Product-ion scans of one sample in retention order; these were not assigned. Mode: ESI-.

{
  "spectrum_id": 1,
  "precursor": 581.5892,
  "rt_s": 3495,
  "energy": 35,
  "Mz": [283.1272, 331.1763, 335.1899, 492.7698, 512.8209, 523.3141, 535.1526, 538.2256, 551.5170, 563.2066],
  "int": [52, 46, 55, 49, 54, 57, 100, 46, 76, 64]
}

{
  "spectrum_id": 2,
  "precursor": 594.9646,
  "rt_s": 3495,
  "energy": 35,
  "Mz": [266.2610, 421.3300, 506.6113, 531.0159, 543.4370, 548.0682, 558.2310, 560.1014, 574.8278, 576.6985],
  "int": [4, 3, 6, 100, 4, 5, 3, 3, 4, 3]
}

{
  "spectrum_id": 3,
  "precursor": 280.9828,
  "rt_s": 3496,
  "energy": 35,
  "Mz": [167.1791, 193.9500, 208.9942, 219.1313, 237.1483, 238.0674, 253.0656, 262.1067, 263.1595, 265.1484],
  "int": [2, 1, 1, 3, 25, 1, 2, 5, 34, 100]
}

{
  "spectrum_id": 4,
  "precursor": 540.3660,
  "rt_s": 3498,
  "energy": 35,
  "Mz": [278.0098, 339.3489, 353.3541, 480.2125, 481.3104, 496.5020, 497.1141, 504.8221, 521.7350, 523.0741],
  "int": [7, 57, 100, 8, 6, 6, 14, 7, 12, 13]
}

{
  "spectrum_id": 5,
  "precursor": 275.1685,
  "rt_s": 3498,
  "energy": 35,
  "Mz": [231.0161, 254.9569, 257.2072, 259.3184],
  "int": [2, 3, 100, 4]
}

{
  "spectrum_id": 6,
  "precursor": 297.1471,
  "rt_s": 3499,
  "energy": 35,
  "Mz": [183.1106, 197.0702, 223.1774, 239.1079, 251.3184, 252.1734, 253.2472, 267.0533, 279.2172, 281.1796],
  "int": [18, 100, 29, 15, 8, 16, 29, 31, 61, 22]
}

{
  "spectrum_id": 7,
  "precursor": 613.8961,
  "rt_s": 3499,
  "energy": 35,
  "Mz": [452.3674, 514.4013, 546.0797, 550.8415, 555.1660, 567.2896, 568.0029, 569.2955, 581.2464, 595.5142],
  "int": [36, 24, 83, 47, 47, 28, 46, 29, 27, 100]
}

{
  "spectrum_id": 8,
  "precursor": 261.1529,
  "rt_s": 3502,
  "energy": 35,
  "Mz": [201.0801, 217.0064, 243.1203, 245.1597],
  "int": [1, 1, 100, 3]
}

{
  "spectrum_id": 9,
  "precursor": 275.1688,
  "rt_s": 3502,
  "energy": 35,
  "Mz": [142.9927, 228.9292, 255.2267, 257.1135, 259.3069],
  "int": [1, 1, 2, 100, 3]
}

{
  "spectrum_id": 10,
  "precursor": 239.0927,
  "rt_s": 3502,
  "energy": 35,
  "Mz": [82.8987, 98.9215, 111.0743, 151.0831, 170.8403, 179.1336, 195.1513, 196.8636, 211.2059, 223.0571],
  "int": [37, 5, 3, 100, 4, 4, 92, 5, 2, 44]
}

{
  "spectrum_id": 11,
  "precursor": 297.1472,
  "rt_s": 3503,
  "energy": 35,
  "Mz": [182.9603, 197.0327, 211.2702, 223.1104, 249.0432, 252.9022, 267.1657, 279.2062, 281.2382, 295.0546],
  "int": [15, 100, 11, 35, 11, 35, 32, 48, 11, 10]
}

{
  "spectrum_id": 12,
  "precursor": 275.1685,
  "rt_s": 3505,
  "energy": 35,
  "Mz": [229.0901, 230.8846, 255.1439, 257.1300, 258.2629, 259.0714],
  "int": [1, 4, 2, 100, 1, 3]
}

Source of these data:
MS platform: LTQ-FT (Thermo Fisher Scientific)
Sample: blank or medium control
Title: LC-MS analysis of parsley
